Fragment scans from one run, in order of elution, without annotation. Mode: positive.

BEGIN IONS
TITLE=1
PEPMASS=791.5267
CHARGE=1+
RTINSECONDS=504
791.5264 999
773.5151 68
755.5051 84
667.3058 19
535.3607 389
517.3506 74
435.2715 428
379.2454 56
279.1562 143
184.0732 105
END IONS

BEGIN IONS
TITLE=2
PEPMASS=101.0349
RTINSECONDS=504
101.0349 999
98.0075 119
89.0025 369
84.0894 254
84.0446 103
83.0497 252
END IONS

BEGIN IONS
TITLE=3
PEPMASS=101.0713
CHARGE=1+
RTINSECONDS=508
101.0713 999
89.0023 32
84.0893 48
84.0813 41
83.0497 110
END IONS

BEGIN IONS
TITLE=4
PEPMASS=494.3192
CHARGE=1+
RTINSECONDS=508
447.3487 23
421.2284 36
365.1674 999
309.1047 976
253.0422 399
188.0782 30
187.0756 45
95.0856 29
END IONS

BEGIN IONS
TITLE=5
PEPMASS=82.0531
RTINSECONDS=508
82.0656 617
82.0530 999
82.0486 223
81.0456 250
END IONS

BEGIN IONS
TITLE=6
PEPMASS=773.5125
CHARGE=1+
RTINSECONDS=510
773.5164 999
755.5011 59
533.3433 43
517.3496 457
499.3408 53
417.2609 253
379.2449 19
279.1564 112
237.1849 16
235.1690 22
END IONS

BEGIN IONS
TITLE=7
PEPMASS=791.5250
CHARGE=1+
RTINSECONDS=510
791.5267 999
773.5175 73
755.5100 67
535.3600 403
517.3496 86
435.2712 384
417.2600 19
379.2451 59
279.1563 177
184.0735 73
END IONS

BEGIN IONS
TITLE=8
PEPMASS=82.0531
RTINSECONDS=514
82.0657 675
82.0531 999
82.0486 383
81.0454 419
END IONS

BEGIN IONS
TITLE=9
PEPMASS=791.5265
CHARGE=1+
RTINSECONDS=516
791.5280 999
773.5168 102
755.5068 29
535.3590 329
435.2725 348
279.1562 143
245.9464 20
END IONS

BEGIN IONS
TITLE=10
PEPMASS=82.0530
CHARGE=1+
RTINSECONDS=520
82.0657 607
82.0531 999
82.0486 316
81.0453 367
END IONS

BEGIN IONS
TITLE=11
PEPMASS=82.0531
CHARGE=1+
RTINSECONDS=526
82.0531 999
80.0582 44
END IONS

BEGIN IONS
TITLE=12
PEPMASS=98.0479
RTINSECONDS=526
98.0479 999
94.8811 27
81.0453 720
80.0501 23
END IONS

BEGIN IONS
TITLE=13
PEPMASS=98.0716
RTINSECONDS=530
98.0717 999
88.9015 6
81.0454 205
80.0501 11
END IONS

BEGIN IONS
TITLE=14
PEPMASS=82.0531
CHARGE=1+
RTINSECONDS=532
82.0656 568
82.0531 999
82.0486 237
81.0453 344
END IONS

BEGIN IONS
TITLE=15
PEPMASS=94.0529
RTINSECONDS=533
94.0655 999
94.0529 145
94.0419 178
93.0453 44
END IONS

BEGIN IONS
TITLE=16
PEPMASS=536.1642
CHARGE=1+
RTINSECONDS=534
415.0367 97
359.0281 117
344.9763 241
299.0612 999
281.0508 116
239.0946 78
223.0636 41
167.0553 325
149.0448 176
91.0577 91
END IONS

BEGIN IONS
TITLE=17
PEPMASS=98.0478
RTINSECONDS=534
98.0478 999
87.0046 34
81.0701 20
81.0453 424
END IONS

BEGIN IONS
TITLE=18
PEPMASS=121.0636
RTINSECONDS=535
121.0639 833
93.0702 210
91.0546 38
81.0452 999
END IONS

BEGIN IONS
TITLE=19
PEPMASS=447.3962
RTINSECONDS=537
418.9295 37
149.0232 241
138.8373 42
88.0449 35
85.1017 790
82.9898 999
END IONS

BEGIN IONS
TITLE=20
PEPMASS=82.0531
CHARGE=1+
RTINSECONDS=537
82.1046 32
82.0656 484
82.0530 999
82.0485 250
81.0452 332
81.0205 31
END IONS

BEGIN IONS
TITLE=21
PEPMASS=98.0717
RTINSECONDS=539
98.0717 999
87.0046 9
81.0701 9
81.0453 175
END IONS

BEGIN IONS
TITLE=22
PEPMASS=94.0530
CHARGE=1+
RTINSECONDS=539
94.0655 999
94.0529 141
94.0417 147
93.0453 40
END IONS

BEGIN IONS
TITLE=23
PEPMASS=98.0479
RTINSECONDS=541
98.0479 999
87.0043 19
81.0453 594
END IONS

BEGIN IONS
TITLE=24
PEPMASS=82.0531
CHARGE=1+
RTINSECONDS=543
82.0531 999
80.0498 40
END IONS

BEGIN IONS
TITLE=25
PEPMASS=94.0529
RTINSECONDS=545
94.0656 999
94.0528 146
94.0416 77
93.0452 139
END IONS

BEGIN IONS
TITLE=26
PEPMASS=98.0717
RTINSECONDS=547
98.0717 999
83.0565 13
81.0453 255
END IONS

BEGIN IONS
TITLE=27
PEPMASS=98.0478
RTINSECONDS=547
98.0478 999
81.0704 28
81.0453 543
END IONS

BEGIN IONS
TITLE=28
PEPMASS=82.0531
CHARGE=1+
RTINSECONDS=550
82.0656 696
82.0531 999
82.0485 279
81.0452 426
END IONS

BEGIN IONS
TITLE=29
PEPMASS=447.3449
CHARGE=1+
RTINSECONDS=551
253.8384 52
184.2382 55
149.0233 217
87.8682 41
85.1018 324
82.9897 999
END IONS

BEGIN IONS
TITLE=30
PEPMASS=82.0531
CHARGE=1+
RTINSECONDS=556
82.0658 547
82.0532 999
82.0485 368
81.0454 404
END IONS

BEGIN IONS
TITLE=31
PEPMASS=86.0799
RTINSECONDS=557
86.0968 157
86.0844 999
86.0797 424
86.0606 320
86.0435 492
86.0372 86
85.0766 253
END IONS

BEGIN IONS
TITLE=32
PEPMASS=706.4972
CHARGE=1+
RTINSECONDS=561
607.3911 81
551.3283 443
495.2655 999
439.2031 205
383.1411 28
END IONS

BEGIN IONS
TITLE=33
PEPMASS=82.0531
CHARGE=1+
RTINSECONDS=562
82.0531 999
80.0497 44
END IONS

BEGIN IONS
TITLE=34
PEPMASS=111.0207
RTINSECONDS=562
111.0191 38
97.0099 330
96.0685 42
96.0559 34
94.0655 116
88.0048 999
83.0610 40
END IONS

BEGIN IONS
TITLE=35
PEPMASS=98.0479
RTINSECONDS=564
98.0479 999
87.0045 31
84.0664 19
81.0454 517
END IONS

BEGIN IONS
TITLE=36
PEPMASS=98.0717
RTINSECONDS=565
98.0717 999
87.0044 8
83.0608 8
83.0561 11
81.0453 212
END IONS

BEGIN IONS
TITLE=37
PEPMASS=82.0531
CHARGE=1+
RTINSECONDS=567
82.0657 490
82.0531 999
82.0486 242
81.0453 551
END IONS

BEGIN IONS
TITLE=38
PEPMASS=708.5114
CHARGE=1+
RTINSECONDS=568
607.3859 130
553.3391 26
551.3279 538
497.2694 66
496.2688 36
495.2656 999
439.2041 235
END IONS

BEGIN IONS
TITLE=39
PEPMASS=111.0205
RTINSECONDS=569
97.0100 315
96.0684 41
96.0562 27
94.0656 91
88.0048 999
84.0813 29
83.0610 37
END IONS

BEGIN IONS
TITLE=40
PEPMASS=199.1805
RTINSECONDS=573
199.1803 999
111.1172 363
100.0762 585
83.0861 70
END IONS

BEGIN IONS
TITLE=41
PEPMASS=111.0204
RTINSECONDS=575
97.0100 350
96.0558 41
94.0655 85
88.0047 999
83.0608 34
END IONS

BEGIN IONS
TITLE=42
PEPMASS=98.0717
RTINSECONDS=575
98.0717 999
81.0453 210
80.0499 13
END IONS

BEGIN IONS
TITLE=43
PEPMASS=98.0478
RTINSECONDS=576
98.0479 999
87.0047 25
81.0453 560
END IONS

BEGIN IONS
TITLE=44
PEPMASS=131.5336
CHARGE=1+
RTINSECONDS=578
121.9662 351
116.9728 41
115.9642 318
97.0100 426
93.0453 27
89.9400 27
88.0047 999
86.0968 45
85.0767 56
END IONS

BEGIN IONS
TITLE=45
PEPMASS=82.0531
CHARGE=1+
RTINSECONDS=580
82.0656 478
82.0531 999
82.0486 374
81.0452 463
END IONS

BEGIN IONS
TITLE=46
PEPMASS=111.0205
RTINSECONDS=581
111.0191 24
97.0099 326
96.0686 33
96.0561 29
94.0655 87
88.0047 999
83.0609 26
END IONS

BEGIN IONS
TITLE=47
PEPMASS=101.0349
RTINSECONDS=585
101.0349 999
89.0023 47
84.0812 291
84.0687 123
83.0497 450
END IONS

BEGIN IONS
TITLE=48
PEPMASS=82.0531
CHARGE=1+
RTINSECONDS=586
82.0656 610
82.0531 999
82.0486 398
81.0453 476
END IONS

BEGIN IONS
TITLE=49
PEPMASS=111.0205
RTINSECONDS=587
97.0099 317
96.0687 35
96.0560 29
94.0655 74
88.0047 999
83.0609 27
END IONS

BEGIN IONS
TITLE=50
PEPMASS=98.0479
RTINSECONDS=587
98.0479 999
87.0048 26
86.0206 23
83.0563 31
81.0453 607
80.0500 30
END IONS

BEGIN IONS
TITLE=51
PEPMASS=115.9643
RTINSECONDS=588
115.9645 624
106.9625 408
98.0968 644
93.0371 999
92.9487 907
88.0760 625
END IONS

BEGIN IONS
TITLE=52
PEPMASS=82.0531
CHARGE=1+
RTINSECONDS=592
82.0657 602
82.0531 999
82.0486 415
81.0454 429
END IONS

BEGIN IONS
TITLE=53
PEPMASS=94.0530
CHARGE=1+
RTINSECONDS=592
94.0655 999
94.0531 163
94.0415 230
93.0452 52
END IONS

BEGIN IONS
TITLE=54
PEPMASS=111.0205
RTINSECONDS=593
97.0100 284
96.0688 28
96.0558 30
94.0656 72
88.0048 999
END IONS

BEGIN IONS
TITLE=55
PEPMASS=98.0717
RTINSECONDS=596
98.0717 999
81.0702 8
81.0453 202
END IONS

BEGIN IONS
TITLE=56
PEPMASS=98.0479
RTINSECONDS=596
98.0479 999
81.0703 24
81.0453 617
END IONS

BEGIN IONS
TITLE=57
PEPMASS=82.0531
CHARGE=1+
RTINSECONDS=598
82.0658 494
82.0531 999
82.0486 376
81.0452 375
END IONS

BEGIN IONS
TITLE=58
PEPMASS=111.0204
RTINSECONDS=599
97.0099 315
96.0687 27
96.0560 26
94.0657 76
93.0702 23
88.0047 999
83.0607 21
END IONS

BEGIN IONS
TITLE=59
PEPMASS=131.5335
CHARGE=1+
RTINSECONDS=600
121.9665 107
116.9723 83
115.9642 259
97.0100 347
88.0048 999
86.0969 26
85.0766 70
END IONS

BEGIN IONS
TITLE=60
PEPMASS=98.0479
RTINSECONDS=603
98.0479 999
83.0609 38
81.0453 635
END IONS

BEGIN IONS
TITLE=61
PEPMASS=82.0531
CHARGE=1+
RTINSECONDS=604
82.0657 847
82.0531 999
82.0486 363
81.0452 474
END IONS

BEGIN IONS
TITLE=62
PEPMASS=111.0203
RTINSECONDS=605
97.0099 276
96.0686 35
96.0560 35
94.0655 89
88.0047 999
84.0812 28
END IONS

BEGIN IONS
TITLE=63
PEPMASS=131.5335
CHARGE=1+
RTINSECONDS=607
121.9664 321
116.9726 38
115.9645 290
106.0977 26
103.9553 32
97.0099 341
89.9406 44
88.0047 999
86.0970 36
85.0765 66
END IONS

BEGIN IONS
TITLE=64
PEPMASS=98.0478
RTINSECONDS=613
98.0479 999
83.0564 24
81.0704 35
81.0453 560
80.0501 39
END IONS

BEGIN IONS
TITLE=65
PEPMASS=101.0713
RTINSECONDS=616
101.0713 999
86.0843 41
84.0814 254
84.0686 126
83.0497 270
END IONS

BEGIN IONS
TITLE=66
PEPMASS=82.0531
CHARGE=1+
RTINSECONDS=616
82.0656 545
82.0531 999
82.0486 494
81.0454 469
END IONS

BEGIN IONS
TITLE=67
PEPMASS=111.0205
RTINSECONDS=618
111.0188 27
97.0100 344
96.0688 36
96.0561 35
94.0656 89
88.0048 999
83.0610 26
END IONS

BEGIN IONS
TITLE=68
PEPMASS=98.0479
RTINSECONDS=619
98.0479 999
82.0702 26
81.0704 34
81.0453 782
END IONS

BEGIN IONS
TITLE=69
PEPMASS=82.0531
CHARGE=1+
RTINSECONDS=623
82.0657 694
82.0531 999
82.0486 288
81.0451 419
END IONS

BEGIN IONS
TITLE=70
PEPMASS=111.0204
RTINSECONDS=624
97.0099 317
96.0685 37
96.0560 30
94.0656 86
88.0048 999
84.0812 23
83.0610 38
END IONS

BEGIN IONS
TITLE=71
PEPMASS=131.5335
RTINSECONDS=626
121.9662 208
119.9953 22
116.9723 36
115.9642 265
103.9557 29
97.0101 360
89.9402 31
88.0048 999
86.0967 36
85.0766 91
END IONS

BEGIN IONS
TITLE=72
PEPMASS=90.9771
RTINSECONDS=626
89.0024 346
88.0047 999
84.9463 90
END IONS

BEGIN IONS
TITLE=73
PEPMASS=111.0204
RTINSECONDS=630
97.0099 293
96.0686 34
96.0560 33
94.0655 74
88.0047 999
83.0607 32
END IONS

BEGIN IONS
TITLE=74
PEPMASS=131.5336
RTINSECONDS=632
121.9664 197
116.9722 40
115.9644 293
97.0100 293
89.9405 27
88.0048 999
86.0970 30
85.0766 37
END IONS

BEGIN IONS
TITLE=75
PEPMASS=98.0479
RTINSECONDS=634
98.0479 999
87.0045 63
83.0565 34
81.0453 819
END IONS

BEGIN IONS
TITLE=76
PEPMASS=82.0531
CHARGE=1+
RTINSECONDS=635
82.0656 367
82.0531 999
82.0486 347
81.0453 558
END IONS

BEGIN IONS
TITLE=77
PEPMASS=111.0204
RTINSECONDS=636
111.0195 20
97.0099 290
96.0686 24
96.0561 37
94.0656 63
88.0047 999
END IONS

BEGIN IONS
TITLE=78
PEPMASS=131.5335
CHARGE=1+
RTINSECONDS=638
121.9663 201
116.9726 29
115.9643 331
103.9563 24
98.0476 25
97.0099 319
91.0543 23
89.9403 28
88.0048 999
85.0766 37
END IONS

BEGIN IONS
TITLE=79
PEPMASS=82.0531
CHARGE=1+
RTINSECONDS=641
82.0657 560
82.0530 999
82.0486 187
81.0454 351
END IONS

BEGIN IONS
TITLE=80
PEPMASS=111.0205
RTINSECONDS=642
111.0193 27
97.0099 274
96.0685 27
96.0561 25
94.0654 53
88.0047 999
83.0609 30
END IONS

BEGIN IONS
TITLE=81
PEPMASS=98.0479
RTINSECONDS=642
98.0479 999
87.0044 41
81.0705 28
81.0453 612
80.8872 22
END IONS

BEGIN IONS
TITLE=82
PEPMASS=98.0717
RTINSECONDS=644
98.0717 999
87.0049 7
81.0453 191
END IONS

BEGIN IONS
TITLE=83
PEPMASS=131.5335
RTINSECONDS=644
121.9663 124
116.9721 45
115.9642 258
97.0099 286
88.0047 999
85.0765 47
END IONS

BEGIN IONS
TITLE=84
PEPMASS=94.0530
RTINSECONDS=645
94.0656 999
94.0530 148
94.0417 147
93.0450 50
END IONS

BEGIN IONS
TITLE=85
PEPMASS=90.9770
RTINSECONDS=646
89.0024 403
88.0047 999
84.9464 48
END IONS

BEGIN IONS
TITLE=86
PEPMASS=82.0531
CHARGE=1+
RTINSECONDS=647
82.0657 361
82.0531 999
82.0486 308
81.0453 441
END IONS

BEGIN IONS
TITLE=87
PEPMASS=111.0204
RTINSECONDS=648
97.0099 319
96.0560 24
94.0655 41
88.0047 999
END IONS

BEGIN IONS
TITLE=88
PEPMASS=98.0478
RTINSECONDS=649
98.0479 999
81.0453 644
END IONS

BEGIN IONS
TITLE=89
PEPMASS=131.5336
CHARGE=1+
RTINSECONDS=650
121.9663 218
116.9723 70
115.9643 280
103.9552 24
97.0099 464
88.0047 999
86.0969 25
85.0768 35
END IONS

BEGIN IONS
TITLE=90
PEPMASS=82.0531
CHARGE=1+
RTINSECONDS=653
82.0657 437
82.0531 999
82.0486 308
81.0452 509
END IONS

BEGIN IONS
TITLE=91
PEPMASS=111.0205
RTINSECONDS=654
97.0099 302
96.0560 23
94.0655 44
88.0047 999
END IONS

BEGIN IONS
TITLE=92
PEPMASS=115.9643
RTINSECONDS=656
115.9642 406
94.1044 204
93.0371 999
92.9483 403
88.0760 315
END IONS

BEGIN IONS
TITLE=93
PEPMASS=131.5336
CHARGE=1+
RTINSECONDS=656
121.9661 111
116.9721 64
115.9642 256
97.0099 311
89.9404 21
88.0047 999
86.0970 48
END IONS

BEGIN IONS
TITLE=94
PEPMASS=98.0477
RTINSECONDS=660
98.0478 910
87.0045 32
81.0706 48
81.0453 999
80.0500 38
END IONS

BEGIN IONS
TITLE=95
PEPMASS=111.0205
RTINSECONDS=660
97.0099 307
94.0654 37
88.0047 999
END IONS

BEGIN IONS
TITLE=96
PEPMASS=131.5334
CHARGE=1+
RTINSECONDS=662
121.9663 73
116.9723 62
115.9643 296
97.0099 465
88.0047 999
END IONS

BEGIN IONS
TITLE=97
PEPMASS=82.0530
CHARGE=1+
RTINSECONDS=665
82.0656 534
82.0531 999
82.0486 275
81.0455 265
END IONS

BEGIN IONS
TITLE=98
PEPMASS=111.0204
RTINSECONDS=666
97.0099 397
94.0655 22
88.0047 999
END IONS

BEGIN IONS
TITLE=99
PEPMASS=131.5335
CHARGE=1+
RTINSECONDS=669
121.9664 171
116.9723 34
115.9643 326
97.0100 290
88.0048 999
86.0971 27
85.0766 33
END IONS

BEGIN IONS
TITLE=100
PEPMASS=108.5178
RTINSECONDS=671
82.0656 317
81.0705 999
81.0453 282
80.0502 169
END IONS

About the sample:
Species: Streptomyces albus
Instrument: Q Exactive
Preparation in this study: Grown on ISP2 agar for 6 days; extracted with butanol or methanol; analysed on a Q Exactive.
Time: 6 days
Medium: ISP2 agar
Strain: ATCC 21838
Project: Streptomyces albus ATCC 21838
Accession: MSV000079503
